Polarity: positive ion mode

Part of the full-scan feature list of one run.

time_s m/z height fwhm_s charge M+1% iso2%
199 819.054 2.4e3 3 - - -
199 766.856 9.5e3 4 - - -
199 996.505 4.2e3 5 - - -
199 906.283 3.2e3 2 - - -
199 341.131 2.1e3 2 - - -
200 714.731 1.2e4 3 - - -
200 857.571 8.9e3 2 - - -
200 712.082 8.3e3 4 - - -
200 940.290 8.0e3 2 - - -
200 952.523 7.5e3 4 - - -
200 944.177 4.4e3 4 - - -
200 591.640 4.3e3 2 3 89 -
200 944.062 3.8e3 1 - - -
200 771.245 3.8e3 4 - - -
200 952.965 3.3e3 3 - - -
200 907.431 3.2e3 2 - - -
200 664.875 3.1e3 3 - - -
200 247.086 2.5e3 4 - - -
200 713.725 2.5e3 4 3 120 -
200 942.406 2.2e3 2 - - -
200 939.739 1.4e4 4 3 99 -
200 779.614 1.2e4 4 - - -
200 779.796 1.1e4 4 - - -
200 185.114 1.1e4 3 - - -
200 766.777 1.0e4 3 - - -
200 714.895 8.0e3 4 - - -
200 952.633 6.5e3 4 - - -
200 705.643 5.7e3 2 - - -
200 846.570 4.9e3 3 - - -
200 604.622 4.0e3 2 - - -
200 907.023 3.7e3 2 - - -
200 755.855 3.3e3 2 2 108 -
200 651.444 3.0e3 2 - - -
200 857.871 2.8e3 3 - - -
200 996.809 2.6e3 5 - - -
200 940.183 1.1e4 4 - - -
200 766.700 8.8e3 4 - - -
200 952.737 5.7e3 5 - - -
200 664.609 4.6e3 4 - - -
200 857.769 4.2e3 4 - - -
200 952.852 4.0e3 5 - - -
200 819.340 3.6e3 2 3 109 -
200 907.226 3.6e3 2 - - -
200 713.949 3.3e3 4 - - -
200 659.986 2.8e3 5 - - -
200 872.849 2.5e3 2 - - -
200 953.067 2.2e3 3 - - -
200 707.134 2.2e3 3 - - -
200 907.627 2.1e3 2 - - -
201 772.693 5.9e3 4 - - -
201 767.085 3.6e3 4 - - -
201 659.907 3.5e3 4 - - -
201 773.058 3.3e3 3 - - -
201 944.073 3.1e3 3 3 86 -
201 762.374 3.0e3 1 - - -
201 943.949 2.8e3 2 3 117 -
201 846.674 2.7e3 5 - - -
201 953.083 2.5e3 5 - - -
201 940.518 2.5e3 4 - - -
201 624.490 2.1e3 2 - - -
201 849.867 5.2e3 3 - - -
201 896.025 4.7e3 3 - - -
201 772.876 4.6e3 3 - - -
201 746.188 2.7e3 2 - - -
201 713.833 2.5e3 3 - - -
201 651.210 9.0e3 2 - - -
201 746.524 7.4e3 3 3 71 -
201 895.622 7.3e3 2 - - -
201 895.818 6.4e3 2 - - -
201 746.356 6.1e3 2 3 127 -
201 895.420 5.6e3 2 - - -
201 940.408 4.5e3 4 - - -
201 651.364 3.9e3 2 - - -
201 896.229 3.0e3 3 - - -
201 895.215 2.9e3 2 - - -
201 708.214 2.5e3 1 - - -
201 903.207 2.3e3 2 - - -
201 803.063 2.2e3 3 - - -
201 903.409 2.2e3 2 - - -
201 752.845 2.3e3 2 - - -
201 447.225 2.2e3 2 - - -
202 703.269 1.1e4 2 3 107 -
202 690.620 1.0e4 2 3 99 -
202 527.954 1.0e4 2 2 34 -
202 528.205 7.4e3 2 - - -
202 537.190 3.6e3 2 2 64 -
202 537.445 3.5e3 2 - - -
202 715.916 3.3e3 2 3 112 -
202 278.027 3.0e3 48 - - -
202 698.276 2.4e3 2 3 94 -
202 848.462 2.4e3 3 - - -
202 725.179 2.1e3 4 - - -
202 528.703 2.1e3 2 - - -
202 194.156 6.0e3 3 - - -
202 942.396 5.2e3 2 2 63 -
202 610.539 4.7e3 3 - - -
202 594.547 4.0e3 3 2 40 -
202 257.979 3.8e3 4 - - -
202 594.305 3.1e3 3 - - -
202 594.797 2.9e3 2 - - -
202 641.251 2.4e3 2 3 111 -
202 219.896 2.1e3 14 - - -
203 508.954 5.0e3 2 3 55 -
203 610.741 4.8e3 2 - - -
203 257.135 3.1e3 3 - - -
203 610.940 3.0e3 2 - - -
203 610.339 2.9e3 2 - - -
203 508.785 2.8e3 2 3 149 -
203 763.177 2.7e3 1 - - -
203 705.807 2.6e3 5 - - -
203 659.664 2.3e3 2 - - -
203 324.178 2.1e3 2 - - -
203 587.998 3.7e3 3 3 69 -
203 588.165 3.6e3 2 - - -
203 341.130 3.1e3 2 - - -
203 762.919 2.5e3 2 2 61 -
203 726.909 3.6e3 3 - - -
203 726.662 2.5e3 2 - - -
203 725.559 2.5e3 2 - - -
203 697.673 2.4e3 2 - - -
204 257.975 3.4e3 1 - - -
205 931.411 5.0e3 3 - - -
205 718.573 3.8e3 2 - - -
205 718.379 3.3e3 3 - - -
205 989.817 3.2e3 5 - - -
205 718.780 2.7e3 2 - - -
205 628.308 2.2e3 2 - - -
205 922.488 4.1e3 2 2 87 -
205 615.329 3.4e3 2 3 93 -
206 203.063 1.2e4 3 1 14 -
206 388.191 2.7e3 2 - - -
206 989.629 4.5e3 2 - - -
206 873.940 5.8e3 3 2 88 -
206 595.615 3.3e3 2 3 91 -
206 447.212 3.0e3 2 - - -
206 446.963 2.6e3 2 - - -
206 582.964 2.1e3 2 3 89 -
207 282.903 2.5e3 5 - - -
207 723.411 2.4e3 2 - - -
207 236.070 2.3e3 6 - - -
208 615.699 3.3e3 2 - - -
208 615.901 2.8e3 3 - - -
208 723.673 2.8e3 3 - - -
208 769.438 4.0e3 3 2 60 -
208 769.693 3.9e3 2 - - -
208 256.954 2.9e3 11 - - -
208 255.010 2.6e3 12 - - -
209 721.304 2.9e3 3 - - -
209 775.419 2.5e3 3 - - -
209 304.248 7.6e3 2 1 16 -
209 720.793 4.2e3 2 1 41 -
209 701.821 3.5e3 2 2 60 -
210 331.209 6.9e3 4 1 15 -
211 257.975 3.8e3 5 - - -
211 98.984 3.3e3 2 - - -
211 188.921 1.3e4 2 - - -
211 231.907 8.9e3 67 - - -
211 273.955 6.1e3 56 - - -
211 280.095 5.4e3 3 - - -
211 239.966 7.7e3 5 - - -
212 255.945 1.4e4 16 - - -
212 763.434 5.1e3 2 2 101 -
212 744.749 2.7e3 2 - - -
212 558.559 2.5e3 2 2 88 -
212 171.149 8.0e3 3 - - -
212 601.583 2.6e3 2 3 82 -
212 216.089 2.1e3 5 - - -
213 679.354 5.6e3 2 2 70 -
213 465.889 4.3e3 2 3 82 -
213 169.043 3.2e3 6 - - -
213 620.257 3.1e3 2 - - -
213 690.342 2.3e3 2 2 91 -
213 882.890 2.3e3 2 2 94 -
213 712.379 2.7e3 2 - - -
213 698.335 2.2e3 2 - - -
213 219.896 2.2e3 11 - - -
214 678.575 5.0e3 2 - - -
214 678.776 4.6e3 2 - - -
214 847.961 3.8e3 2 2 70 -
214 678.972 3.2e3 2 - - -
214 532.996 2.8e3 2 - - -
214 847.702 2.5e3 2 2 152 -
214 648.766 1.1e4 2 2 59 -
214 629.793 4.8e3 2 2 59 -
214 640.777 3.1e3 2 2 61 -
214 532.749 2.4e3 1 - - -
214 815.438 2.3e3 3 - - -
214 239.966 7.1e3 2 - - -
214 398.761 2.2e3 10 - - -
215 703.570 2.4e3 3 - - -
215 709.310 3.7e3 1 3 118 -
215 129.979 3.6e3 225 - - -
215 721.955 3.3e3 2 - - -
215 541.969 2.7e3 2 - - -
216 736.833 3.0e3 2 - - -
216 371.264 2.5e3 24 - - -
216 725.847 9.5e3 2 2 70 -
216 489.555 9.3e3 2 3 77 -
216 733.828 7.5e3 2 2 79 -
216 471.581 6.6e3 2 3 95 -
216 717.861 5.3e3 2 - - -
216 563.806 3.2e3 2 - - -
216 367.419 3.1e3 2 - - -
216 484.231 2.9e3 2 - - -
216 241.976 2.6e3 7 - - -
217 236.168 5.0e3 5 - - -
217 398.765 2.4e3 2 - - -
217 998.495 2.3e3 3 - - -
217 149.059 1.2e4 2 - - -
217 234.081 9.4e3 2 - - -
217 295.049 3.8e3 3 - - -
217 671.177 2.2e3 2 - - -
218 239.966 7.4e3 4 - - -
218 217.101 4.0e3 2 - - -
218 805.019 2.2e3 3 - - -
218 274.965 2.1e3 16 - - -
218 233.202 6.6e3 2 - - -
218 282.903 2.7e3 3 - - -
218 312.152 4.4e3 2 - - -
218 760.577 2.3e3 10 - - -
219 456.186 3.1e3 2 2 43 -
219 169.044 3.0e3 14 - - -
219 234.203 3.4e3 2 - - -
219 331.203 6.9e3 2 - - -
219 257.975 3.9e3 7 - - -
219 921.907 3.2e3 3 - - -
219 673.580 2.5e3 2 - - -
219 921.704 2.3e3 2 - - -
219 112.006 2.2e3 49 - - -
219 768.595 2.9e3 3 - - -
219 922.098 2.3e3 2 - - -
220 249.915 2.2e3 5 - - -
221 884.678 4.3e3 3 - - -
221 885.080 2.9e3 2 - - -
221 799.104 2.3e3 1 3 92 -
221 737.400 4.4e3 3 - - -
221 884.881 3.6e3 2 - - -
221 884.481 3.5e3 3 - - -
221 737.732 2.5e3 2 - - -
221 737.232 4.2e3 2 3 82 -
222 703.576 3.2e3 12 - - -
222 523.002 2.4e3 2 3 77 -
222 959.914 4.4e3 2 2 88 -
222 950.680 4.2e3 2 2 62 -
222 950.437 4.0e3 3 2 92 -
222 398.762 3.3e3 5 - - -
222 282.903 2.9e3 5 - - -
222 960.673 2.6e3 2 - - -
222 768.341 2.6e3 3 - - -
222 955.932 2.4e3 2 - - -
222 931.927 2.2e3 1 - - -
222 931.672 2.2e3 1 2 62 -
222 950.185 2.1e3 2 - - -
223 960.164 4.7e3 2 - - -
223 537.677 2.7e3 2 - - -
223 956.172 2.3e3 3 - - -
223 255.010 2.9e3 10 - - -
224 216.950 2.3e3 31 - - -
224 255.945 1.2e4 6 - - -
224 344.874 2.3e3 84 - - -
224 552.350 2.1e3 1 - - -
224 239.966 7.1e3 4 - - -
224 126.989 4.2e3 53 - - -
224 256.954 2.9e3 24 - - -
225 337.227 7.5e3 2 1 22 -
225 272.933 8.1e3 149 - - -
225 725.125 3.3e3 3 - - -
225 56.966 2.5e3 258 - - -
225 634.493 2.4e3 2 - - -
225 634.611 2.3e3 3 - - -
225 326.084 6.6e3 2 - - -
225 241.976 2.4e3 7 - - -
225 328.082 2.4e3 2 - - -
225 634.361 2.1e3 2 - - -
226 725.265 2.1e3 2 - - -
226 946.506 3.6e3 3 - - -
227 762.249 1.5e4 3 - - -
227 914.494 1.5e4 2 - - -
227 761.584 8.5e3 3 1 45 -
227 914.693 8.2e3 3 - - -
227 913.691 6.8e3 2 - - -
227 759.568 4.4e3 9 - - -
227 921.681 4.3e3 3 - - -
227 126.994 4.0e3 2 - - -
227 921.483 3.9e3 2 - - -
227 768.580 3.7e3 2 - - -
227 282.907 2.7e3 3 - - -
227 658.640 2.6e3 2 - - -
227 658.778 2.2e3 2 - - -
227 789.098 2.1e3 3 - - -
227 946.712 2.1e3 2 - - -
227 239.969 6.6e3 2 - - -
227 768.070 5.3e3 3 3 96 -
227 760.574 3.6e3 2 - - -
227 922.083 3.4e3 2 - - -
227 765.745 3.2e3 2 - - -
227 918.683 2.2e3 2 - - -
227 401.115 2.3e3 2 - - -
228 385.146 9.5e3 2 - - -
228 218.151 5.5e3 145 - - -
228 126.989 4.2e3 5 - - -
228 505.721 3.5e3 2 2 53 -
228 219.896 2.5e3 8 - - -
229 782.567 2.4e3 12 - - -
229 249.918 2.2e3 6 - - -
229 440.263 2.1e3 6 - - -
229 204.174 4.5e3 2 - - -
229 844.451 3.0e3 2 - - -
229 282.903 2.9e3 3 - - -
230 676.798 8.7e3 2 2 65 -
230 291.203 5.6e3 2 - - -
230 844.254 3.6e3 2 - - -
230 257.975 3.6e3 18 - - -
230 732.550 3.5e3 19 - - -
230 844.647 2.1e3 2 - - -
230 657.824 5.5e3 2 2 73 -
230 315.177 3.0e3 4 - - -
230 239.966 7.1e3 7 - - -
230 962.456 3.7e3 2 - - -
230 975.104 2.8e3 2 3 97 -
230 962.789 2.7e3 3 - - -
230 478.327 2.6e3 23 - - -
230 168.564 2.1e3 43 - - -
231 398.761 5.1e3 18 2 46 -
231 758.568 1.2e4 22 1 44 -
231 361.201 2.8e3 2 - - -
231 389.252 2.4e3 3 - - -
231 411.768 2.4e3 21 - - -
231 229.139 2.3e3 9 - - -
231 760.581 5.3e3 12 - - -
232 236.999 4.8e3 67 - - -
232 780.551 2.8e3 19 - - -
232 236.073 2.1e3 3 - - -
232 104.008 2.1e3 123 - - -
233 255.010 2.8e3 7 - - -
233 229.142 2.3e3 3 - - -
233 784.582 5.4e3 22 - - -
233 781.556 2.2e3 9 - - -
234 282.907 2.8e3 9 - - -
234 729.654 3.1e3 2 - - -
234 803.410 2.7e3 4 - - -
234 399.767 2.3e3 11 - - -
235 810.603 2.9e3 3 - - -
235 788.616 2.5e3 4 - - -
236 480.336 1.2e4 2 1 32 -
236 785.589 4.0e3 2 - - -
236 786.598 3.4e3 18 - - -
237 760.584 6.2e3 14 - - -
238 229.142 2.1e3 2 - - -
238 760.387 4.9e3 3 - - -
239 219.896 2.5e3 11 - - -
239 721.290 3.1e3 3 - - -
240 715.049 2.3e3 2 - - -
241 398.759 2.8e3 3 - - -
241 347.231 2.8e3 2 - - -
241 188.918 9.3e3 1 - - -
241 101.949 7.2e3 62 - - -
241 229.144 4.8e3 3 - - -
241 216.950 3.2e3 104 - - -
241 282.903 2.6e3 8 - - -
242 239.966 6.6e3 10 - - -
243 414.335 2.8e3 2 - - -
243 298.039 2.5e3 2 - - -
244 366.142 2.2e3 3 - - -
244 847.108 2.8e3 3 - - -
245 846.786 2.7e3 2 2 116 -
245 846.947 3.7e3 2 3 84 -
245 810.596 2.5e3 10 - - -
246 857.093 3.7e3 3 - - -
246 788.618 2.6e3 8 - - -
246 249.918 2.1e3 15 - - -
246 657.234 2.4e3 19 - - -
246 366.135 2.2e3 2 - - -
246 788.607 2.5e3 3 - - -
247 239.962 6.3e3 3 - - -
247 786.596 3.1e3 6 - - -
247 257.979 2.9e3 6 - - -
248 296.118 6.1e3 2 - - -
248 857.300 2.9e3 2 - - -
248 782.577 2.1e3 3 - - -
248 278.027 2.3e3 18 - - -
248 299.112 6.0e3 3 - - -
248 810.601 3.1e3 3 - - -
249 301.075 2.6e3 16 - - -
250 813.693 2.1e3 5 - - -
250 988.772 2.1e3 3 - - -
251 282.903 2.9e3 5 - - -
251 219.896 2.7e3 9 - - -
252 225.911 2.2e3 15 - - -
252 213.145 4.8e3 3 - - -
252 255.010 2.6e3 13 - - -
252 229.139 2.5e3 15 - - -
253 471.183 1.6e4 2 1 19 -
253 239.966 6.4e3 8 - - -
253 357.136 4.0e3 4 - - -
253 290.212 2.6e3 2 - - -
253 784.583 2.4e3 4 - - -
254 261.110 5.7e3 3 - - -
254 226.182 4.4e3 2 - - -
254 219.899 2.5e3 2 - - -
